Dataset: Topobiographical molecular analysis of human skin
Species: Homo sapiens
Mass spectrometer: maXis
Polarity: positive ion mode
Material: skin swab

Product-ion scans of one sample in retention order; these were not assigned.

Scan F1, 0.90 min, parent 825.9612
mzs = [825.9642, 581.9398, 265.8932, 275.9060, 378.8979, 579.9323, 693.9478, 471.9233, 429.9185, 469.9237, 337.8995, 822.0149, 467.9170, 259.9648, 324.9216, 341.9358, 449.9129, 472.9406, 696.9268, 695.9512, 807.0766, 146.9809];
intensities = [100, 17, 14, 14, 14, 14, 13, 12, 11, 11, 10, 10, 10, 10, 10, 10, 10, 10, 10, 9, 9, 9];

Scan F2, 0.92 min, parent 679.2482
mzs = [365.1328, 337.1024, 366.1367, 338.1060, 552.4066, 504.0386, 674.0088, 105.9087, 367.1483, 677.3369, 431.0471, 246.1389, 335.1282, 339.1129, 600.4006, 385.2502];
intensities = [100, 48, 27, 16, 7, 6, 5, 5, 5, 5, 5, 4, 4, 4, 4, 4];

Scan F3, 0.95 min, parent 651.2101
mzs = [337.1022, 338.1075, 365.1341, 231.1103, 339.1151, 321.1197, 399.1024, 336.0351, 351.2071, 265.0510, 350.9538, 586.4909];
intensities = [100, 20, 11, 7, 7, 6, 6, 6, 6, 6, 6, 6];

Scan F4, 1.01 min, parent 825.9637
mzs = [825.9634, 693.9509, 581.9312, 355.8987, 261.9089, 247.9325, 469.1047, 229.0386, 447.9172, 229.9276, 262.9384, 265.8983, 265.9451, 299.9235, 208.9231, 295.1020, 321.9432, 377.9272, 583.9247, 210.9194, 489.9224, 185.9636];
intensities = [100, 13, 11, 9, 8, 8, 7, 7, 7, 7, 7, 7, 7, 7, 6, 6, 6, 6, 6, 6, 6, 6];

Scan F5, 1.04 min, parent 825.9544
mzs = [825.9632, 263.9019, 581.9358, 693.9449, 245.8882, 153.0243, 265.8951, 95.0079, 711.9677, 546.9578, 247.0412, 378.9111, 443.9716, 457.9758, 469.9215, 196.8550, 227.9237, 244.8804, 299.9187, 321.9277, 337.9513, 431.9393];
intensities = [100, 20, 19, 14, 10, 9, 9, 8, 8, 8, 8, 8, 8, 8, 8, 7, 7, 7, 7, 7, 7, 7];

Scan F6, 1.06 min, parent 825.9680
mzs = [825.9648, 337.8981, 245.8913, 263.8974, 469.9125, 693.9534, 357.9090, 471.9214, 197.9807, 581.9239, 261.9065, 254.9301, 358.8885, 514.1633, 463.9475, 225.1140, 245.9331, 262.8836, 295.1704, 335.9097, 261.8821, 470.9022];
intensities = [100, 13, 12, 12, 11, 10, 9, 8, 8, 8, 8, 7, 7, 6, 6, 6, 6, 6, 6, 6, 6, 6];

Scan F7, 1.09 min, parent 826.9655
mzs = [826.9700, 247.8867, 581.9344, 469.9182, 579.9391, 337.8952, 245.8973, 299.9296, 167.9483, 193.9674, 210.9310, 379.9243, 782.4052, 313.0869, 470.9282, 248.8912, 275.9028, 317.9573, 447.9098, 451.9879, 548.8006, 631.9937];
intensities = [100, 73, 53, 45, 45, 44, 39, 39, 38, 38, 35, 35, 35, 33, 33, 32, 32, 32, 32, 32, 32, 32];

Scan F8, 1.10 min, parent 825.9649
mzs = [825.9648, 265.9023, 245.8926, 581.9365, 229.9302, 467.9371, 449.9168, 583.9379, 378.8981, 693.9467, 264.8796, 822.0087, 631.6039, 284.8913, 320.9146, 531.9230, 247.9357, 431.9434, 720.1215, 270.9748, 339.8929, 341.8256];
intensities = [100, 26, 15, 15, 14, 13, 13, 12, 10, 10, 9, 9, 9, 8, 8, 8, 8, 8, 8, 7, 7, 7];

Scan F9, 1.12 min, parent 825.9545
mzs = [825.9637, 693.9488, 247.8847, 581.9293, 427.9077, 245.8905, 335.9064, 583.9335, 256.9253, 337.8983, 265.9014, 355.9164, 469.9169, 407.9126, 657.9481, 263.9108, 261.9433, 355.0806, 248.9103, 307.9161, 175.9916, 210.9628];
intensities = [100, 16, 15, 15, 14, 12, 12, 12, 11, 11, 10, 10, 10, 10, 10, 9, 9, 9, 9, 9, 8, 8];

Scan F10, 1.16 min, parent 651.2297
mzs = [337.1040, 338.1056, 339.1087, 149.0588, 274.9460, 593.3190, 537.6702, 199.0648, 339.1805, 386.2281, 542.5124, 335.1938, 486.1015, 607.6029, 365.1359, 441.9840, 167.9406, 187.0987, 301.1437, 307.1420, 298.2697, 375.0187];
intensities = [100, 29, 10, 9, 8, 8, 8, 8, 8, 8, 8, 7, 7, 7, 7, 7, 7, 7, 7, 7, 6, 6];

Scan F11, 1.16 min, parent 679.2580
mzs = [365.1337, 337.1030, 366.1353, 338.1016, 390.0471, 666.1246, 339.1053, 240.0911, 529.3126, 283.0453, 338.1670, 563.0933];
intensities = [100, 70, 34, 19, 8, 7, 7, 6, 6, 6, 5, 5];

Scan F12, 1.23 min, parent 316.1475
mzs = [149.0582, 177.0905, 105.0334, 178.0940, 263.0674, 259.0169, 179.1037, 221.0755, 189.0099, 150.0593, 106.0336, 269.0114];
intensities = [100, 70, 39, 10, 8, 7, 7, 7, 6, 6, 5, 5];

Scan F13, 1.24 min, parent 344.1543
mzs = [163.0746, 105.0325, 164.0762, 106.0409, 301.1403, 185.1133, 242.9894, 183.0966];
intensities = [100, 37, 15, 11, 7, 6, 6, 5];

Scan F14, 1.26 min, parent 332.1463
mzs = [149.0595, 105.0318, 150.0617, 168.9418, 314.2066, 88.9518, 171.0986, 106.0331, 138.0625, 219.9801, 151.0623];
intensities = [100, 32, 15, 5, 5, 5, 5, 5, 5, 4, 4];

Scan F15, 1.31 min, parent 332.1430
mzs = [149.0585, 105.0319, 150.0611, 191.1754, 294.1193, 257.0304, 217.0881, 237.0785, 107.0412, 153.1276, 171.1019];
intensities = [100, 24, 20, 6, 6, 5, 5, 5, 5, 5, 4];

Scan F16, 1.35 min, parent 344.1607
mzs = [163.0741, 105.0326, 164.0802, 215.9881, 223.1318, 285.2639, 325.0042, 106.0376, 152.0691, 225.0782, 268.0731, 284.1401, 163.0150, 211.0696];
intensities = [100, 51, 17, 6, 6, 5, 5, 5, 5, 5, 5, 5, 5, 5];

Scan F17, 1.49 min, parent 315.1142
mzs = [149.0586, 177.0904, 105.0335, 150.0614, 197.0084, 185.1160, 151.0631, 249.0546, 133.0122, 177.9667, 191.0654, 253.0363, 306.1602, 106.0377, 185.0835, 223.0545, 295.9360, 313.1617];
intensities = [100, 59, 42, 15, 13, 8, 8, 8, 7, 7, 7, 7, 7, 6, 6, 6, 6, 6];

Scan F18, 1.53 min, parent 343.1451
mzs = [163.0739, 105.0325, 164.0750, 106.0351, 179.0532, 199.0677, 101.0592, 167.0272, 184.1030, 281.1384, 283.0152, 165.0776, 183.0951, 262.0301];
intensities = [100, 41, 16, 8, 5, 5, 5, 5, 4, 4, 4, 4, 4, 4];

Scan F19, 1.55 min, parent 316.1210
mzs = [149.0588, 177.0890, 105.0324, 150.0626, 178.0921, 219.2140, 314.2099, 255.9032, 285.2033, 177.1189, 250.9311, 263.0899, 314.1667];
intensities = [100, 64, 29, 22, 20, 8, 7, 6, 6, 6, 6, 6, 5];

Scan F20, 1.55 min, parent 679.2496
mzs = [365.1311, 337.1044, 366.1373, 338.1104, 659.5521, 440.2634, 96.9936, 288.9627, 245.9642, 142.0647, 365.0180, 308.9389, 366.2155, 445.2501, 528.4756, 331.2037, 367.1392];
intensities = [100, 39, 23, 17, 9, 9, 8, 8, 8, 7, 7, 7, 6, 6, 6, 6, 5];

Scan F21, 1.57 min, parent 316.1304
mzs = [149.0587, 177.0893, 105.0328, 150.0597, 178.0890, 116.0430, 149.1048, 166.1648, 290.1399, 165.0800, 169.0760];
intensities = [100, 69, 29, 9, 8, 6, 5, 5, 5, 5, 5];

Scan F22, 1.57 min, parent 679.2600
mzs = [365.1339, 337.1011, 366.1362, 338.1061, 487.6673, 251.2492, 367.1389, 528.0184, 400.2708, 270.0524, 323.2214, 105.0286, 573.0057, 177.0924, 451.2101, 611.2639, 339.1108];
intensities = [100, 49, 41, 28, 10, 9, 8, 8, 7, 7, 7, 7, 7, 6, 6, 6, 6];

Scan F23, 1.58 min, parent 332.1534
mzs = [149.0586, 105.0337, 150.0614, 313.1958, 111.0437, 103.0757, 167.0760, 181.0780, 320.1798, 137.0590, 255.0961, 280.1859, 98.9734, 277.1690, 295.0849, 151.0631, 162.0669, 193.0878, 274.0762, 289.1757];
intensities = [100, 11, 11, 4, 3, 3, 3, 3, 3, 2, 2, 2, 2, 2, 2, 2, 2, 2, 2, 2];

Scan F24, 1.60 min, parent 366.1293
mzs = [285.0960, 247.0787, 319.1526, 171.0934, 171.1402, 270.0591, 354.8344, 354.9542, 139.1509, 273.0273, 310.2088, 341.2230, 116.0538, 164.0752, 267.9396, 323.8725, 243.0949];
intensities = [100, 96, 93, 85, 85, 85, 81, 78, 74, 74, 74, 74, 70, 70, 70, 70, 56];

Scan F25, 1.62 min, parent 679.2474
mzs = [365.1344, 337.1030, 366.1370, 338.1027, 549.6812, 365.4057, 595.4323, 365.0789, 243.1412, 321.1055, 363.8491, 385.2362, 531.1575, 285.0624, 322.0146, 382.2802, 618.5509, 637.3478, 158.9888, 366.0558, 367.1417, 377.2666];
intensities = [100, 88, 22, 13, 5, 5, 5, 5, 5, 5, 5, 5, 5, 4, 4, 4, 4, 4, 4, 4, 4, 4];

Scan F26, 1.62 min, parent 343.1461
mzs = [163.0748, 105.0322, 164.0791, 331.2163, 223.0307, 341.2638, 110.0716, 241.1488, 107.0453, 151.0387, 155.0689, 185.1187, 106.0356, 179.0531, 301.1230, 341.1495, 331.7049, 300.8505, 254.0144, 308.2998, 316.0806, 327.0669];
intensities = [100, 53, 24, 6, 6, 6, 6, 5, 5, 5, 5, 5, 5, 5, 5, 5, 4, 4, 4, 4, 4, 4];

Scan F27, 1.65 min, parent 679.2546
mzs = [365.1347, 337.1028, 366.1394, 338.1060, 105.0348, 676.9749, 144.0670, 253.0109, 339.1019, 313.9739, 319.2236, 164.0752, 165.0852, 247.1224, 323.2359, 643.0472, 460.8564, 601.7752, 329.1787, 341.2340, 620.0302];
intensities = [100, 53, 15, 14, 6, 6, 6, 6, 6, 5, 5, 5, 5, 5, 5, 5, 5, 5, 5, 5, 5];

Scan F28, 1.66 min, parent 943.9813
mzs = [943.9864, 523.2465, 432.9893, 494.8548, 558.9633, 592.1185, 461.1467, 621.0653, 785.9069, 889.7713, 941.5084];
intensities = [100, 7, 7, 7, 7, 7, 6, 6, 6, 6, 5];

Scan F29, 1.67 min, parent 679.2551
mzs = [365.1340, 337.1034, 366.1388, 338.1059, 367.1395, 652.0629, 343.9977, 279.1054, 287.0126, 427.2909, 336.1628, 105.0351, 215.0190, 227.9327, 267.9689, 321.0699, 359.2409, 389.2307, 660.0374, 278.8796, 319.1455, 357.0774];
intensities = [100, 53, 26, 11, 9, 7, 7, 6, 6, 6, 6, 6, 6, 6, 6, 6, 6, 6, 6, 5, 5, 5];

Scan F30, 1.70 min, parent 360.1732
mzs = [163.0747, 105.0322, 164.0768, 106.0357, 321.1087, 319.6609, 116.0517, 333.2458, 349.2205, 149.0151, 163.0353, 247.2444, 150.0630, 162.8602, 197.0057, 140.0459, 177.0917, 299.1770, 211.0639, 241.0316, 343.1466, 295.1902];
intensities = [100, 33, 13, 7, 6, 6, 5, 5, 4, 4, 4, 4, 4, 4, 4, 4, 4, 4, 4, 4, 4, 3];

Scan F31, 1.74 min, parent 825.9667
mzs = [825.9633, 469.9182, 358.8824, 263.9037, 581.9358, 245.8943, 693.9388, 357.9132, 337.8867, 467.9259, 695.9548, 449.9095, 359.9045, 252.9270, 203.9303, 823.0208, 331.9622, 165.9191, 346.9378, 279.1554, 355.9064, 713.1814];
intensities = [100, 18, 18, 14, 12, 11, 11, 11, 10, 10, 10, 9, 9, 8, 8, 8, 8, 7, 7, 7, 7, 7];

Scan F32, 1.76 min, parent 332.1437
mzs = [149.0586, 105.0322, 150.0606, 171.0909, 272.2331, 191.1122, 225.0485, 295.1739, 123.1146, 239.2417, 315.1554, 316.1692, 157.0819, 312.7916, 254.0177];
intensities = [100, 28, 13, 6, 6, 6, 6, 6, 6, 6, 5, 5, 5, 5, 4];

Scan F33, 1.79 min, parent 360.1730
mzs = [163.0742, 105.0325, 164.0759, 177.0952, 357.9684, 316.2326, 319.1739, 120.9928, 321.1130, 165.0791, 225.1050, 304.0487, 104.8841, 181.0433, 318.0738];
intensities = [100, 34, 30, 10, 6, 6, 6, 6, 6, 5, 5, 5, 5, 5, 5];

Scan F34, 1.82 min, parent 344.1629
mzs = [163.0739, 105.0322, 164.0782, 185.0789, 317.0499, 95.0087, 331.2091, 257.9780, 342.3146, 104.0712, 135.0469, 171.0934, 181.1208, 225.0186, 298.9121, 301.1333, 316.1125, 106.0357, 291.1858, 326.0121];
intensities = [100, 40, 11, 7, 5, 5, 4, 4, 4, 4, 4, 4, 4, 4, 4, 4, 4, 4, 4, 3];

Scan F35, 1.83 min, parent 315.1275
mzs = [149.0592, 105.0323, 177.0900, 178.0930, 139.0524, 297.1307, 150.0616, 313.2416, 276.0811, 313.1656, 313.2051, 150.0970, 165.0673, 223.0604, 224.0354, 123.0439, 198.0478, 297.3158, 299.2903, 151.0643, 274.0194, 106.0346];
intensities = [100, 56, 38, 7, 6, 6, 6, 6, 6, 6, 6, 5, 5, 5, 5, 5, 5, 5, 5, 5, 5, 4];

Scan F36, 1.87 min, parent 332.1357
mzs = [149.0590, 105.0314, 106.0363, 249.8992, 226.1173, 107.0576, 176.9364, 217.0792, 330.1966, 246.8599, 303.1549, 167.0682, 147.0412, 148.8913, 150.0638, 271.1023, 314.0514, 316.0664, 137.1319, 168.0719, 232.9304, 283.1221];
intensities = [100, 30, 11, 7, 6, 6, 6, 6, 6, 6, 6, 5, 5, 5, 5, 5, 5, 5, 5, 5, 5, 5];

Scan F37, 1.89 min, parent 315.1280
mzs = [149.0579, 177.0903, 105.0335, 313.1626, 150.0636, 179.0929, 155.1466, 106.0329, 178.0934, 183.0873, 171.0933, 237.0385, 291.1364, 303.0959, 149.0878, 177.0342, 177.0607, 245.0358, 263.1027, 313.2634, 214.9606, 258.9847];
intensities = [100, 45, 38, 14, 12, 7, 7, 7, 7, 7, 6, 6, 6, 6, 6, 6, 6, 6, 6, 6, 5, 5];

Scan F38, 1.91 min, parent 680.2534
mzs = [365.1333, 337.1020, 366.1368, 338.1024, 367.1429, 123.0461, 256.0686, 525.1945, 430.0857, 510.9448, 519.0580, 529.0444, 323.2179, 110.0737, 403.0800, 678.2477, 314.0267, 631.0740, 331.1655, 339.1071, 398.2329, 642.0593];
intensities = [100, 70, 25, 13, 10, 7, 6, 6, 6, 6, 6, 6, 5, 5, 5, 5, 5, 5, 5, 5, 5, 5];

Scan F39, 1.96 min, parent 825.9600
mzs = [825.9585, 581.9247, 357.9028, 216.0289, 263.8989, 582.9213, 247.8868, 337.8956, 561.9258, 823.0253, 471.9166, 695.9404, 532.9322, 364.1033, 314.0585, 334.8881, 340.9072, 471.1395, 646.6369, 238.9894, 266.1202, 266.9317];
intensities = [100, 19, 16, 15, 14, 14, 12, 12, 11, 11, 11, 11, 10, 9, 9, 9, 9, 9, 9, 8, 8, 8];

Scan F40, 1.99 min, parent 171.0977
mzs = [171.0979, 169.0468, 141.0552, 109.0257, 132.0016, 110.0925, 129.0399, 138.0430, 111.0081, 169.1175, 141.0240, 107.0514, 153.0587, 109.1047, 107.0849, 125.0612, 110.9766, 121.0518, 125.0323, 143.0617, 169.0839, 155.1050];
intensities = [100, 39, 38, 21, 10, 9, 9, 8, 8, 8, 8, 7, 7, 7, 7, 7, 6, 6, 6, 6, 6, 6];

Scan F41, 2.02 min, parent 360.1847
mzs = [163.0744, 105.0321, 164.0790, 181.0487, 123.0439, 304.1389, 297.1616, 325.1028, 136.0793, 182.0531, 199.0536, 283.0117, 302.1104, 322.1216, 158.0726, 188.1362, 214.0784, 303.0753, 316.1230, 358.1289, 358.2468, 321.1154];
intensities = [100, 63, 18, 16, 8, 7, 7, 7, 6, 6, 6, 6, 6, 6, 6, 6, 6, 6, 6, 6, 6, 6];

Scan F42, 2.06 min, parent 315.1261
mzs = [149.0589, 105.0319, 177.0901, 150.0610, 123.0439, 178.0930, 313.1594, 274.2243, 141.0759, 159.1141, 209.1215, 279.0588, 137.0504, 183.0981, 257.0711, 138.1278, 139.0031, 182.0719, 187.1611, 161.0965, 167.0682, 177.0528];
intensities = [100, 50, 27, 13, 9, 9, 9, 7, 6, 6, 6, 6, 5, 5, 5, 5, 5, 5, 5, 5, 5, 5];

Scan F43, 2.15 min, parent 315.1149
mzs = [149.0591, 105.0332, 177.0886, 313.1624, 106.0350, 178.0926, 197.0826, 251.0863, 121.0322, 123.0440, 125.0591, 270.1213, 300.0166, 150.0800, 155.1088, 158.9738, 185.0609, 141.1161, 241.0162, 100.1001, 109.0208, 208.0821];
intensities = [100, 37, 28, 22, 11, 9, 9, 8, 6, 6, 6, 6, 6, 6, 6, 6, 6, 5, 5, 5, 5, 5];

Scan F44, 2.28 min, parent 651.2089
mzs = [337.1027, 338.1076, 339.1120, 351.1475, 630.0357, 296.1172, 163.0403, 477.1222, 312.0218, 192.0009, 297.1166, 421.1403, 311.1900, 322.1074, 344.9017, 347.1873, 380.9402, 493.1725, 179.0691, 229.0446, 254.8802, 271.0892];
intensities = [100, 31, 13, 9, 8, 8, 7, 7, 6, 6, 6, 6, 6, 6, 6, 6, 6, 6, 5, 5, 5, 5];

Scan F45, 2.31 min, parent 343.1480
mzs = [163.0751, 105.0324, 181.0496, 164.0763, 341.2393, 161.9935, 127.1151, 224.1336, 233.0730, 244.8616, 265.0930, 120.0760, 315.0493, 115.0514, 289.1824, 200.1940, 165.0859, 221.1138, 106.0350, 287.1574, 299.0978, 315.1128];
intensities = [100, 67, 24, 22, 12, 9, 8, 8, 8, 8, 8, 8, 8, 8, 8, 7, 7, 7, 7, 7, 7, 7];

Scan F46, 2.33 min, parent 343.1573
mzs = [163.0745, 105.0326, 164.0774, 181.0500, 303.0441, 325.0900, 199.0538, 304.1075, 182.0516, 251.1012, 252.0504, 264.0969, 135.0468, 327.0107, 106.0376, 157.1341, 239.1061, 319.0637, 323.1750, 99.1079, 147.0412, 160.0434];
intensities = [100, 35, 17, 9, 5, 4, 4, 4, 3, 3, 3, 3, 3, 3, 2, 2, 2, 2, 2, 2, 2, 2];

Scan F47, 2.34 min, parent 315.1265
mzs = [149.0586, 105.0329, 177.0919, 150.0594, 151.0386, 143.0759, 200.0927, 227.0989, 135.0861, 205.9822, 313.1651, 123.0395, 106.0398, 237.0845, 247.1380, 150.9824, 151.0630, 222.0608, 290.0891, 147.0749, 244.8741, 295.0336];
intensities = [100, 54, 46, 18, 11, 9, 9, 8, 8, 8, 8, 8, 7, 7, 7, 7, 7, 7, 7, 7, 7, 7];

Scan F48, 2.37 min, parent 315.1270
mzs = [149.0589, 105.0334, 177.0897, 313.1566, 150.0621, 279.1386, 106.0362, 178.0946, 251.1139, 120.0804, 247.1349, 138.9750, 259.1096, 269.1385, 295.0234, 107.0350, 190.0499, 197.1228, 151.0680, 163.1418, 183.1035, 195.1015];
intensities = [100, 46, 31, 25, 19, 13, 10, 9, 9, 8, 8, 7, 7, 7, 7, 7, 7, 7, 7, 7, 7, 7];

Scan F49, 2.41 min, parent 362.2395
mzs = [163.0739, 362.2394, 105.0330, 164.0763, 321.1137, 243.0995, 166.0830, 205.0930, 163.1190, 123.0472, 153.0514, 165.0801, 181.0454, 187.8146, 287.1272, 173.0258, 191.1039, 221.0902, 309.2187, 343.1281, 167.0733, 169.0141];
intensities = [100, 41, 24, 20, 7, 6, 5, 5, 5, 4, 4, 4, 4, 4, 4, 4, 4, 4, 4, 4, 4, 4];

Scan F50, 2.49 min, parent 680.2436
mzs = [365.1347, 337.1032, 366.1375, 351.1382, 338.1123, 567.2904, 249.1142, 343.0985, 541.5264, 678.6934, 162.0923, 167.0683, 397.1824, 648.8987, 137.0528, 171.0102, 546.0142, 607.6519, 221.0285, 259.1000, 367.1467, 369.1991];
intensities = [100, 49, 25, 11, 7, 7, 6, 5, 5, 5, 5, 5, 5, 5, 5, 5, 5, 5, 5, 5, 5, 5];

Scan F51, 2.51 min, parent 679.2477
mzs = [365.1347, 337.1047, 366.1384, 338.1090, 676.0078, 445.9971, 637.1118, 319.1809, 365.2286, 181.0485, 182.0692, 230.0054, 394.1964, 403.9907, 204.1232, 248.1078, 351.0990, 361.1539, 367.1423, 391.1196, 419.1353, 491.1377];
intensities = [100, 68, 25, 12, 7, 7, 7, 6, 6, 6, 6, 6, 6, 6, 6, 6, 6, 6, 6, 6, 6, 6];

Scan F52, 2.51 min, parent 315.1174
mzs = [149.0592, 105.0317, 177.0898, 150.0621, 313.1601, 279.1336, 106.0356, 211.0753, 283.1589, 265.1366, 135.0422, 107.0473, 178.0924, 253.1247, 223.0693, 267.0908, 270.0819, 291.0720, 169.0502, 190.1184, 215.0190, 224.0443];
intensities = [100, 42, 30, 18, 12, 12, 10, 9, 7, 6, 6, 6, 6, 6, 5, 5, 5, 5, 5, 5, 5, 5];

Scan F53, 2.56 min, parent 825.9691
mzs = [825.9625, 249.1097, 301.0677, 342.2006, 591.6977, 576.1562, 651.1899, 708.2359, 382.1247, 717.7491, 715.0458, 575.2073, 214.1191, 219.0169, 343.1022, 527.6306, 655.6877, 805.8854, 283.8820, 389.0503, 428.1420, 453.1170];
intensities = [100, 9, 7, 7, 7, 6, 6, 6, 6, 6, 6, 6, 5, 5, 5, 5, 5, 5, 5, 5, 5, 5];

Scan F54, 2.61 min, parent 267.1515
mzs = [249.1105, 267.1547, 265.1438, 250.1159, 115.0542, 128.0638, 159.0816, 93.0692, 251.1234, 187.0756, 193.0796, 173.0912, 141.0914, 130.0876, 208.0981, 149.0946, 219.0984, 209.1229, 169.0529, 225.0812, 237.1122, 95.0830];
intensities = [100, 95, 27, 16, 16, 13, 12, 11, 10, 10, 9, 8, 8, 7, 7, 6, 6, 6, 6, 6, 6, 6];

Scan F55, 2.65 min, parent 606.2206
mzs = [606.2215, 365.1350, 337.1006, 576.5381, 267.1234, 366.1360, 521.7422, 192.0708, 267.1530, 278.0867, 217.0910, 253.0268, 327.1978, 397.0240, 450.0920, 469.2125, 266.1365, 363.2275, 366.0863, 367.1692, 152.0789, 211.0783];
intensities = [100, 73, 25, 22, 16, 14, 14, 14, 14, 13, 13, 13, 13, 13, 13, 13, 12, 12, 12, 12, 11, 11];

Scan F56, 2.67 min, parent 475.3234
mzs = [475.3248, 279.1470, 137.0598, 471.2561, 165.0750, 193.0520, 411.2521, 130.1592, 215.0570, 396.2202, 473.2028, 116.0495, 178.0065, 149.0612, 181.0457, 221.1346, 253.0743, 123.0396, 205.9767, 223.0783, 239.1586, 269.1288];
intensities = [100, 12, 10, 10, 9, 9, 8, 8, 8, 8, 8, 8, 8, 7, 7, 7, 7, 7, 7, 7, 7, 7];

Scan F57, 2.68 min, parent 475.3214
mzs = [475.3237, 371.0980, 172.1165, 323.1073, 233.0688, 291.1298, 303.1827, 349.2427, 408.1936, 139.0430, 269.0081, 289.1453, 297.1480, 457.1125, 472.2320, 133.0833, 227.0721, 267.1619, 268.1642, 284.0797, 298.1152, 337.1075];
intensities = [100, 7, 6, 6, 6, 6, 5, 5, 5, 5, 5, 5, 5, 5, 5, 5, 5, 5, 5, 5, 5, 5];

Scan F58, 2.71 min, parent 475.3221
mzs = [475.3226, 457.3129, 455.3329, 205.0816, 298.1563, 184.0706, 364.0804, 182.0022, 455.1295, 435.0396, 181.0459, 265.1060, 110.9745, 171.0049, 179.0983, 254.9278, 279.1473, 313.1290, 348.2402, 454.3112, 131.0453, 132.1240];
intensities = [100, 10, 9, 7, 7, 6, 6, 6, 6, 5, 5, 5, 5, 5, 5, 5, 5, 5, 5, 5, 5, 5];

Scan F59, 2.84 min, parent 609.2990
mzs = [267.1548, 365.1337, 268.1564, 366.1310, 337.1055, 153.0220, 353.1177, 485.1511, 424.1735, 369.1475, 478.2089, 328.9734, 401.1548, 606.2285, 263.1256, 267.7576, 323.0468, 365.1931, 401.1031, 450.0880, 452.0600, 454.9263];
intensities = [100, 31, 14, 12, 11, 9, 9, 9, 9, 8, 8, 8, 8, 8, 8, 8, 8, 8, 8, 8, 8, 8];

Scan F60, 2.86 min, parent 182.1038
mzs = [163.1312, 107.0693, 182.1045, 164.1373, 159.9656, 141.9575, 165.1330, 180.0744, 180.1563, 154.0863, 119.9433, 140.0436, 99.0487, 160.0712, 165.0904, 179.9909, 126.0527, 129.0231, 128.0561, 145.0208, 125.0547, 137.0971];
intensities = [100, 20, 13, 13, 7, 6, 6, 5, 4, 4, 3, 3, 3, 3, 3, 3, 3, 3, 3, 3, 3, 3];
